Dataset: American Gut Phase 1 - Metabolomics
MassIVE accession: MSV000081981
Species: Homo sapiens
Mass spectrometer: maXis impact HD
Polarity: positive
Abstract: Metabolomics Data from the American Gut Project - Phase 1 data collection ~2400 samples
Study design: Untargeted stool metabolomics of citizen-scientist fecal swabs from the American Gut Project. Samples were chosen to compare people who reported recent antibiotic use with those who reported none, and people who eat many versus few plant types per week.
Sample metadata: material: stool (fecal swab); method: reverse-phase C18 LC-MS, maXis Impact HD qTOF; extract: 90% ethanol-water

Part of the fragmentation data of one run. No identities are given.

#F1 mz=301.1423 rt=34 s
# m/z (Th)	I(rel)
121.082	479
123.092	704
133.084	958
145.043	788
146.078	704
147.041	958
150.937	535
152.069	929
163.043	732
168.983	873
180.055	788
187.042	788
193.095	507
207.022	958
213.086	1691
240.247	1042
241.012	817
242.123	676
243.893	620
253.126	1070
253.257	788
276.917	845
282.021	1155
285.161	760
286.111	873
287.045	901
299.019	620
301.139	9999

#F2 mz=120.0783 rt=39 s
# m/z (Th)	I(rel)
78.981	202
103.051	1215
114.995	228
118.067	304
120.079	9999

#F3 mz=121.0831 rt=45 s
# m/z (Th)	I(rel)
77.034	3126
88.949	2188
96.996	5314
103.030	1771
103.051	9999

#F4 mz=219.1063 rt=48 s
# m/z (Th)	I(rel)
81.067	2750
90.051	6499
103.078	4626
160.990	2376
170.983	2626
178.970	3000
195.037	3500
203.958	7251
217.049	3626
217.108	9999
219.107	3876

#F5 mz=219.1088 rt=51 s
# m/z (Th)	I(rel)
90.053	2416
113.053	703
116.030	734
120.962	795
160.100	887
168.919	612
172.954	703
174.096	887
182.009	979
187.995	642
194.939	642
195.014	764
195.050	1162
201.039	948
202.106	612
214.929	703
214.963	642
217.058	581
217.102	9999
219.106	4984

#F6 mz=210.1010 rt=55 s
# m/z (Th)	I(rel)
77.059	559
83.046	1118
84.958	1020
87.042	3322
88.043	691
89.057	3979
103.036	2171
104.037	757
133.081	3093
133.963	822
150.069	822
163.094	9999
165.020	789
165.069	724
175.090	757
178.119	1283
180.961	1086
191.093	625
195.127	1842

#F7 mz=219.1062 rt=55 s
# m/z (Th)	I(rel)
87.040	637
116.030	738
142.087	872
194.943	1040
202.103	1375
217.103	9999
219.104	3926

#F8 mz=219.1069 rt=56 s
# m/z (Th)	I(rel)
113.960	579
129.068	459
131.971	1328
140.996	459
152.928	700
154.945	700
163.069	507
165.003	531
174.063	652
180.926	628
194.934	700
194.998	869
203.016	555
215.022	555
217.073	1352
217.103	9999
219.106	4225

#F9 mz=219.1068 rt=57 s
# m/z (Th)	I(rel)
168.914	954
172.948	864
173.010	1091
173.077	1136
179.020	1227
194.936	773
217.101	8362
219.108	9999

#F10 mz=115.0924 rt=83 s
# m/z (Th)	I(rel)
79.052	3694
92.940	2015
115.092	9999

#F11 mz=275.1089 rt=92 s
# m/z (Th)	I(rel)
229.977	485
231.079	647
250.897	679
252.880	502
262.221	421
275.108	9999

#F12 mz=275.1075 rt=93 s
# m/z (Th)	I(rel)
205.929	864
229.049	525
239.958	926
275.106	9999

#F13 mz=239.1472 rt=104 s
# m/z (Th)	I(rel)
87.071	418
89.057	9999
117.071	475
119.961	403
133.084	5893
135.086	663
151.095	1455
177.109	1167
195.117	720
210.031	432
239.146	8603

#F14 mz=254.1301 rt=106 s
# m/z (Th)	I(rel)
87.043	1117
89.057	6513
103.036	4682
107.069	687
117.992	404
119.071	821
121.083	2341
131.065	740
133.083	3525
147.064	1211
163.097	660
177.029	444
195.121	552
207.054	1103
207.118	3352
209.113	431
235.110	1251
238.120	444
239.148	9999

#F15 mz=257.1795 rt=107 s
# m/z (Th)	I(rel)
89.058	2715
133.082	2475
151.095	478
177.110	696
239.147	9999
240.149	872

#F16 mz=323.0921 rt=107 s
# m/z (Th)	I(rel)
145.014	464
163.024	501
189.044	538
207.054	1052
225.063	550
233.068	1198
251.078	1198
252.086	501
259.215	440
275.164	587
277.095	9999
278.096	856
282.020	440
295.104	892
310.046	416

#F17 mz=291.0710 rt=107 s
# m/z (Th)	I(rel)
115.954	623
123.039	657
174.041	1038
174.988	623
176.974	1246
177.042	657
189.039	1799
192.135	796
195.107	1349
201.130	554
201.178	969
221.036	1003
221.081	796
226.891	900
232.033	657
233.072	1142
234.056	796
237.877	969
248.899	969
257.127	865
259.953	796
263.901	796
265.093	657
266.894	657
269.033	1592
269.093	1038
289.088	9999

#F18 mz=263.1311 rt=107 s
# m/z (Th)	I(rel)
261.129	9999
263.134	2570

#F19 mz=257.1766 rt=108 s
# m/z (Th)	I(rel)
89.057	1774
133.084	2143
177.110	776
239.147	9999
240.150	1276

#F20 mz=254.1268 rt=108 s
# m/z (Th)	I(rel)
87.042	580
89.058	4826
103.036	4643
121.084	1748
131.067	1444
133.084	5663
147.057	708
151.099	1210
177.109	1246
195.123	644
207.121	3820
208.126	708
235.113	1012
239.147	9999

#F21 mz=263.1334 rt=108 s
# m/z (Th)	I(rel)
261.130	9999
263.135	2995

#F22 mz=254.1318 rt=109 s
# m/z (Th)	I(rel)
87.043	752
89.058	2890
103.037	7543
119.066	543
121.082	2210
131.068	1504
132.075	408
133.084	4946
134.087	435
147.064	724
151.097	1114
177.113	679
195.126	652
207.120	4401
221.139	561
235.118	1114
239.147	9999

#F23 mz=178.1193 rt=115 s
# m/z (Th)	I(rel)
84.957	1106
118.919	362
119.044	1340
150.012	596
158.974	1383
160.075	681
178.120	9999

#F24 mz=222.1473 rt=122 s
# m/z (Th)	I(rel)
81.068	1565
101.055	767
114.016	831
122.032	895
122.073	735
122.094	1470
125.127	895
163.033	671
163.095	1598
163.144	703
167.025	895
167.083	607
181.941	767
192.090	1533
198.962	543
205.199	1916
211.093	1118
222.150	9999

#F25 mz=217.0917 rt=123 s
# m/z (Th)	I(rel)
91.050	2091
144.073	9999
170.052	3001
171.088	2000
175.086	2636
181.006	1454
183.977	5089
192.994	3001

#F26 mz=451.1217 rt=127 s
# m/z (Th)	I(rel)
147.049	1033
178.905	833
195.062	1400
228.955	1100
233.086	800
270.964	800
315.137	633
328.390	567
329.902	600
336.902	700
341.232	1733
357.030	600
371.143	967
373.022	767
377.083	967
386.117	1100
386.975	933
391.202	833
416.861	900
429.758	1100
430.927	767
433.159	700
448.210	1966
451.122	9999

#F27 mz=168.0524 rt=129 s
# m/z (Th)	I(rel)
84.957	2920
86.961	435
102.969	355
118.997	452
121.025	387
123.076	452
126.944	355
133.020	677
139.051	1484
143.992	387
148.053	548
149.973	387
162.007	484
168.053	9999

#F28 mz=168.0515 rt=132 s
# m/z (Th)	I(rel)
84.957	3300
102.969	632
120.978	553
125.894	336
125.983	1660
133.030	494
135.048	1265
139.049	2964
143.992	415
148.056	1423
149.054	593
150.933	553
150.999	454
155.044	909
161.009	830
168.051	9999

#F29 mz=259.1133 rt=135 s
# m/z (Th)	I(rel)
101.002	533
101.059	1034
120.968	721
143.024	878
149.058	1003
159.114	690
161.092	972
165.080	721
178.921	564
214.050	784
214.073	1348
217.073	1034
218.099	1003
221.956	878
234.944	909
235.048	784
240.124	1160
252.885	596
259.113	9999

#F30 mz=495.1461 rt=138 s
# m/z (Th)	I(rel)
125.016	267
126.964	225
171.087	158
186.086	201
211.136	201
218.106	219
239.084	237
274.170	146
293.111	170
337.099	158
344.007	158
351.058	134
355.224	134
375.194	444
376.200	298
377.097	195
395.002	164
396.952	207
413.156	158
413.893	152
434.954	146
435.039	152
456.768	134
461.173	170
483.543	249
493.142	231
493.272	298
495.145	9999

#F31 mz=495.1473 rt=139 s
# m/z (Th)	I(rel)
124.996	272
169.074	234
187.021	272
193.044	262
265.100	178
293.067	178
318.931	225
326.819	375
345.062	169
375.196	1396
388.868	253
395.202	262
396.106	159
403.171	159
405.848	225
406.193	197
421.081	244
437.219	169
438.016	216
442.756	169
443.243	309
454.954	159
466.131	234
469.151	169
491.028	159
493.122	337
493.179	169
495.145	9999

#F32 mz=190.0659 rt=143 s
# m/z (Th)	I(rel)
97.989	189
113.035	295
117.036	493
126.036	371
131.964	220
132.098	189
135.048	348
135.115	235
139.049	1099
140.056	182
145.015	394
146.038	333
147.038	576
148.055	886
150.988	326
156.972	182
160.988	227
161.065	3159
167.975	182
171.115	129
182.042	189
190.066	9999

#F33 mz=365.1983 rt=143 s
# m/z (Th)	I(rel)
305.155	1359
363.161	9999

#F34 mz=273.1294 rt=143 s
# m/z (Th)	I(rel)
128.108	607
130.982	752
139.039	655
148.043	728
155.053	752
156.074	510
165.049	485
168.092	461
175.060	752
197.084	631
198.055	631
212.090	874
219.065	607
239.126	485
240.738	971
241.098	850
243.121	534
252.721	1068
256.047	583
259.296	388
273.130	9999

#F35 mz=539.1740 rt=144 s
# m/z (Th)	I(rel)
127.034	263
164.993	414
203.058	273
211.071	343
213.119	313
217.154	364
237.061	313
248.004	323
257.127	394
280.854	273
293.094	475
295.184	273
324.085	283
391.992	293
395.487	384
398.089	313
402.086	323
419.225	1404
435.202	465
437.233	374
439.236	596
440.853	273
480.778	384
496.117	364
512.747	323
536.084	293
537.162	424
539.172	9999

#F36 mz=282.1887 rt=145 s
# m/z (Th)	I(rel)
80.054	403
89.058	1142
90.062	571
93.075	471
97.099	554
123.077	336
124.042	437
131.071	403
133.083	3227
161.006	437
167.080	353
177.109	2773
184.993	336
198.912	454
207.116	740
214.988	319
221.134	471
229.951	471
232.885	353
235.115	387
239.149	303
259.977	403
262.044	471
265.164	2470
266.131	269
282.189	9999

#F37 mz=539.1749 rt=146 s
# m/z (Th)	I(rel)
89.060	141
131.012	221
243.111	137
265.096	127
284.051	141
284.912	160
298.065	165
385.231	127
410.097	132
419.226	1310
420.234	174
434.019	132
437.242	141
438.246	325
439.211	198
439.246	476
440.212	146
451.488	155
456.214	235
465.068	127
482.985	155
518.160	146
522.772	132
526.248	184
527.169	160
537.122	146
537.198	179
539.175	9999

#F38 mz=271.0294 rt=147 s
# m/z (Th)	I(rel)
92.047	3344
108.044	2158
143.996	503
148.083	467
155.138	414
156.010	9999
157.013	737
158.005	576
248.970	594
262.098	431
271.032	6889

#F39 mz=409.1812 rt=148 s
# m/z (Th)	I(rel)
407.188	9574
409.183	9999

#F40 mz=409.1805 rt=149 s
# m/z (Th)	I(rel)
349.178	531
407.190	7651
409.182	9999

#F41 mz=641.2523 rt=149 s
# m/z (Th)	I(rel)
89.058	2137
133.084	2710
156.009	1444
177.109	1092
271.029	1843
371.226	9999
372.230	2002

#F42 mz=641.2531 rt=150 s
# m/z (Th)	I(rel)
89.057	1666
133.084	1887
156.009	1248
177.112	1222
271.030	1365
371.226	9999
372.229	1723

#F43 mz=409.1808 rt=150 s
# m/z (Th)	I(rel)
349.181	1118
407.187	9999
409.185	1645

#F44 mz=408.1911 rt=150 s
# m/z (Th)	I(rel)
349.182	3844
350.185	539
408.191	9999

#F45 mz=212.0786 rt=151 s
# m/z (Th)	I(rel)
84.960	339
100.989	254
115.007	360
125.985	265
126.046	509
138.028	254
139.047	1611
145.015	572
146.041	318
147.035	350
148.053	339
150.979	254
161.063	1824
163.028	530
167.032	350
168.056	700
169.053	424
177.039	318
181.038	604
181.064	318
183.072	848
184.060	276
184.081	572
186.927	530
190.067	710
191.067	382
207.049	276
212.077	9999

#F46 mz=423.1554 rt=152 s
# m/z (Th)	I(rel)
225.060	406
251.076	541
305.157	541
363.163	1318
421.166	9999
423.157	5898

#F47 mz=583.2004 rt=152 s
# m/z (Th)	I(rel)
130.861	284
133.089	328
177.109	306
216.951	295
227.054	306
256.098	306
295.032	492
299.021	295
320.086	306
360.095	295
423.367	350
456.959	438
460.747	328
460.951	339
463.247	908
472.357	328
475.941	339
481.029	328
481.259	908
482.265	722
482.443	372
483.256	700
485.050	295
503.228	416
525.156	284
563.142	361
569.947	317
583.199	9999

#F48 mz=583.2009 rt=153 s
# m/z (Th)	I(rel)
133.083	409
144.095	364
189.039	375
195.057	364
202.045	341
233.093	386
234.105	386
270.926	330
274.998	318
323.055	364
393.192	420
403.087	318
414.330	375
463.248	1670
464.255	454
465.015	375
465.257	307
474.506	364
481.263	489
482.265	568
483.272	500
509.794	545
552.531	375
562.883	386
563.773	352
567.261	693
568.273	318
583.201	9999

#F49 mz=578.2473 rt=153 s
# m/z (Th)	I(rel)
189.168	423
215.059	486
233.065	674
239.094	517
249.113	407
277.092	454
283.113	454
291.172	580
315.145	502
322.015	502
338.112	564
365.148	987
366.987	549
390.086	564
453.213	549
459.510	517
463.245	580
481.258	9999
482.266	1927
483.268	1191
488.106	407
495.245	1269
496.837	533
497.234	580
511.003	423
532.108	878
541.501	502
576.202	486

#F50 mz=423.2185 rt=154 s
# m/z (Th)	I(rel)
132.018	663
139.035	723
178.091	1175
180.100	783
201.012	753
219.863	753
238.096	873
240.104	1326
247.089	753
251.079	813
262.113	1385
305.153	1927
321.124	753
325.063	753
331.957	783
337.032	663
338.380	843
341.220	753
343.658	1114
345.068	783
363.159	1958
378.854	663
380.153	903
390.994	843
400.970	753
421.172	5722
421.234	1144
423.216	9999

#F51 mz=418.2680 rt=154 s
# m/z (Th)	I(rel)
87.042	884
89.057	4814
90.062	629
91.063	550
103.039	570
133.085	9999
134.087	1689
159.101	530
177.110	5009
178.112	2475
196.097	746
197.008	629
201.038	550
216.075	570
221.139	727
310.197	609
313.138	629
339.186	707
364.068	707
371.227	825
371.949	570
384.075	707
391.965	609
415.251	1827
416.171	923
416.208	1139
416.257	6010
418.269	1296
